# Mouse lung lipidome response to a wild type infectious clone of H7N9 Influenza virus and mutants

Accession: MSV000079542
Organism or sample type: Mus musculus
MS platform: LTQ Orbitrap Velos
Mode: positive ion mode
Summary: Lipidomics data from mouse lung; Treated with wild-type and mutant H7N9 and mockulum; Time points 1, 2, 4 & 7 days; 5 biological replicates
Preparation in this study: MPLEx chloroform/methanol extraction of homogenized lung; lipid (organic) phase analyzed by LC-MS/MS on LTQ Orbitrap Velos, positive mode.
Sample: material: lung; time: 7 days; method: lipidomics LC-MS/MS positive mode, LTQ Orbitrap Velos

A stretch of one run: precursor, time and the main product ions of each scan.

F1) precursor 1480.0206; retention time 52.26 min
(720.6119, 36)
(721.5980, 100)
(722.5425, 75)
(723.5712, 34)
(735.6506, 17)
(736.7134, 10)
(740.5969, 9)
(749.5862, 9)
(758.6829, 41)
(759.6079, 84)
(760.6215, 90)
(761.7175, 31)
(773.7010, 19)
(774.6866, 20)
(775.6721, 11)
(906.7494, 8)
(943.6079, 9)
(1422.2006, 15)

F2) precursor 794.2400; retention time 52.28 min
(184.1304, 19)
(281.0630, 10)
(283.0530, 10)
(357.1053, 9)
(373.1920, 10)
(431.1273, 30)
(432.1434, 14)
(433.2174, 11)
(449.1428, 9)
(504.2192, 15)
(505.1603, 39)
(506.1588, 33)
(507.1465, 40)
(652.6481, 30)
(653.6185, 13)
(744.5376, 26)
(745.2590, 100)
(759.2697, 47)

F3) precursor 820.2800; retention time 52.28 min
(184.0251, 51)
(281.0841, 29)
(283.0681, 17)
(357.0807, 13)
(373.1076, 16)
(429.1156, 30)
(430.1778, 20)
(431.0868, 45)
(445.0719, 18)
(446.1707, 15)
(447.2083, 22)
(503.1137, 46)
(504.1161, 46)
(505.1269, 100)
(743.0164, 77)
(757.2212, 42)
(761.5132, 20)
(802.6110, 25)

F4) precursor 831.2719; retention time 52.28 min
(146.9818, 76)
(184.0731, 46)
(339.2892, 7)
(489.2361, 4)
(625.5178, 17)
(626.5227, 8)
(647.5000, 100)
(648.5040, 43)
(771.4936, 12)
(772.4981, 6)

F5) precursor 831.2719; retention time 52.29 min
(647.5438, 16)
(648.5721, 7)
(771.5439, 100)
(772.5270, 49)

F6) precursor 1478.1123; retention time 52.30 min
(720.5846, 85)
(734.6061, 13)
(758.5991, 100)
(759.2974, 3)
(772.6196, 14)
(903.6440, 6)
(941.6870, 6)
(1419.2017, 5)

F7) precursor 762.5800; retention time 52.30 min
(120.9662, 14)
(124.9999, 8)
(164.0083, 9)
(184.0733, 100)
(185.0770, 34)
(186.0777, 36)
(187.0811, 8)
(313.2736, 4)
(621.4856, 7)

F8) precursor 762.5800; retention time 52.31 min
(183.9840, 50)
(184.9844, 23)
(185.9699, 21)
(186.9732, 5)
(621.5042, 100)
(622.2296, 6)
(639.5854, 6)
(719.4823, 100)

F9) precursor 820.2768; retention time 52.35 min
(184.0737, 100)
(373.2365, 16)
(431.1201, 29)
(433.1405, 15)
(504.3315, 15)
(505.1945, 36)
(506.1079, 25)
(507.1783, 59)
(605.6719, 33)
(637.6255, 21)
(744.5491, 18)
(745.3085, 55)
(759.4480, 23)
(761.6687, 20)
(762.6760, 43)
(763.5800, 22)
(803.6686, 41)
(804.6594, 64)

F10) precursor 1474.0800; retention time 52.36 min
(549.5540, 21)
(559.5906, 19)
(666.5356, 21)
(680.6759, 19)
(702.9913, 16)
(714.7622, 36)
(716.5374, 98)
(732.5769, 30)
(733.5803, 15)
(742.8757, 87)
(754.6783, 100)
(758.5638, 61)
(759.4891, 19)
(808.8160, 33)
(877.6881, 15)
(1009.2009, 23)
(1168.8799, 20)
(1415.2122, 22)

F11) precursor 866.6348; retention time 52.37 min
(184.0475, 15)
(650.3165, 9)
(651.5505, 5)
(652.4916, 5)
(681.6160, 100)
(683.5394, 6)
(690.4919, 6)
(706.2280, 5)
(722.6587, 5)
(725.5377, 35)
(748.6437, 6)
(790.6257, 12)
(792.5715, 7)
(804.5262, 6)
(806.6360, 19)
(807.5914, 8)
(808.6948, 29)
(848.6251, 56)

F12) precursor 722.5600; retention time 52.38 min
(124.9998, 3)
(146.9820, 6)
(184.0733, 100)
(185.0770, 24)
(186.0777, 10)

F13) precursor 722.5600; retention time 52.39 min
(183.9507, 100)
(184.9559, 30)
(185.9540, 11)
(364.2952, 4)
(598.5021, 64)
(704.4885, 4)

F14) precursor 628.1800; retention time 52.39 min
(95.0854, 3)
(237.0793, 100)
(238.0801, 28)
(239.0759, 44)
(341.3052, 6)
(357.0678, 4)

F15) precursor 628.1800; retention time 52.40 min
(237.0530, 100)
(238.0265, 35)
(239.0194, 55)
(269.2934, 5)
(311.0703, 11)
(312.1012, 6)
(313.0785, 12)
(341.2954, 77)
(342.2914, 17)
(579.2468, 6)
(610.9271, 13)

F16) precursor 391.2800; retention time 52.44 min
(113.0854, 37)
(148.9793, 100)
(167.0006, 20)
(261.1947, 22)
(279.1449, 100)
(373.3151, 5)

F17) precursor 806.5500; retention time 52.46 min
(184.0069, 100)
(746.5729, 11)
(747.5403, 12)
(788.6125, 5)

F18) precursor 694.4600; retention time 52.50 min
(184.0230, 100)
(496.4462, 3)
(551.5632, 4)
(553.6155, 17)
(571.5682, 11)
(635.6867, 3)
(648.4241, 5)
(649.4885, 17)
(659.6345, 5)
(676.5370, 31)
(677.5336, 8)

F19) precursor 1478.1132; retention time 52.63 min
(720.5679, 46)
(721.5996, 87)
(722.5896, 55)
(734.5636, 8)
(735.6277, 12)
(736.5940, 9)
(758.6417, 57)
(759.5981, 100)
(760.5790, 63)
(761.1843, 4)
(772.6304, 7)
(773.6091, 15)
(774.6097, 10)
(904.6873, 4)
(905.6843, 4)
(942.6920, 6)
(943.7310, 6)
(1421.1469, 11)

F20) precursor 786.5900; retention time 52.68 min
(184.0133, 100)
(184.9862, 22)
(186.0093, 7)
(645.5298, 13)
(743.6024, 18)

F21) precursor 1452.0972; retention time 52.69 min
(720.5781, 98)
(721.5767, 90)
(722.2648, 3)
(732.5875, 93)
(733.5835, 100)
(734.6072, 14)
(735.6088, 14)
(746.6155, 14)
(747.5951, 14)
(903.6694, 6)
(904.7604, 6)
(915.6530, 7)
(916.6616, 7)
(1394.0950, 10)

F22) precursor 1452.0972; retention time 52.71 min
(720.6355, 97)
(732.6285, 100)
(734.6293, 13)
(746.6438, 14)
(903.6975, 5)
(915.7708, 6)
(1393.1410, 4)

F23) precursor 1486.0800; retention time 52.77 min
(571.5926, 17)
(668.5264, 9)
(677.5685, 14)
(695.5035, 16)
(703.5896, 9)
(704.4561, 10)
(720.5344, 8)
(721.5594, 10)
(728.5134, 43)
(732.6331, 16)
(754.6382, 100)
(758.6854, 11)
(766.5995, 12)
(780.5575, 71)
(783.6542, 12)
(965.9061, 28)
(966.7202, 18)
(1427.1230, 15)

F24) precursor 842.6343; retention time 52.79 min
(183.9824, 17)
(305.9078, 3)
(655.6404, 10)
(656.6173, 20)
(657.6060, 100)
(701.5831, 44)
(782.5588, 8)
(783.5144, 14)
(784.5885, 39)
(824.0154, 3)
(824.6732, 9)

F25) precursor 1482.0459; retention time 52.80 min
(125.0000, 10)
(184.0732, 100)
(185.0765, 19)
(186.0780, 13)
(263.8339, 5)
(317.8102, 5)
(319.8507, 5)
(375.8641, 5)
(699.6160, 5)
(818.1452, 5)
(845.8114, 5)
(1033.6002, 5)
(1159.9059, 4)
(1197.5438, 5)
(1244.0590, 8)
(1298.7297, 5)
(1309.6627, 5)
(1409.6886, 5)

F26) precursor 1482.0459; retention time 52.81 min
(625.6685, 19)
(720.7373, 30)
(721.6750, 43)
(722.7178, 100)
(723.7140, 68)
(724.6003, 43)
(725.7056, 20)
(737.7039, 18)
(759.7133, 60)
(760.7411, 83)
(761.6589, 96)
(762.7387, 66)
(775.7179, 31)
(776.7719, 22)
(780.5811, 19)
(908.7778, 42)
(946.7335, 21)
(1437.2393, 18)

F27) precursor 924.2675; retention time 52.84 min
(267.0131, 7)
(281.0721, 10)
(295.1130, 6)
(300.0361, 9)
(355.0938, 23)
(371.1566, 13)
(429.1577, 53)
(445.1792, 12)
(519.2922, 8)
(526.4406, 7)
(577.2129, 5)
(582.3141, 5)
(863.7393, 6)
(873.1733, 4)
(887.6941, 8)
(889.0984, 100)
(889.9938, 4)
(906.6792, 7)

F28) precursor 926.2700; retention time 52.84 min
(266.9773, 4)
(268.0446, 5)
(355.1233, 9)
(356.0573, 20)
(371.1589, 7)
(429.0714, 13)
(430.1899, 12)
(431.0816, 6)
(445.2093, 9)
(446.0472, 5)
(503.1855, 6)
(505.1877, 6)
(519.2664, 7)
(521.0773, 4)
(653.0601, 5)
(867.7151, 5)
(889.8501, 13)
(891.2552, 100)

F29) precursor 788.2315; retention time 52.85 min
(120.9663, 11)
(124.9999, 4)
(164.0083, 14)
(184.0733, 100)
(185.0770, 23)
(186.0778, 18)
(339.2899, 4)
(625.5189, 7)
(647.5004, 26)

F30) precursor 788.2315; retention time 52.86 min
(184.0252, 42)
(185.0399, 14)
(186.0184, 9)
(355.0862, 11)
(371.1232, 18)
(429.1205, 4)
(445.1101, 9)
(603.5841, 27)
(646.5826, 4)
(647.5914, 100)
(665.6394, 8)
(728.6104, 3)
(744.7339, 7)
(745.5691, 92)
(770.6202, 7)
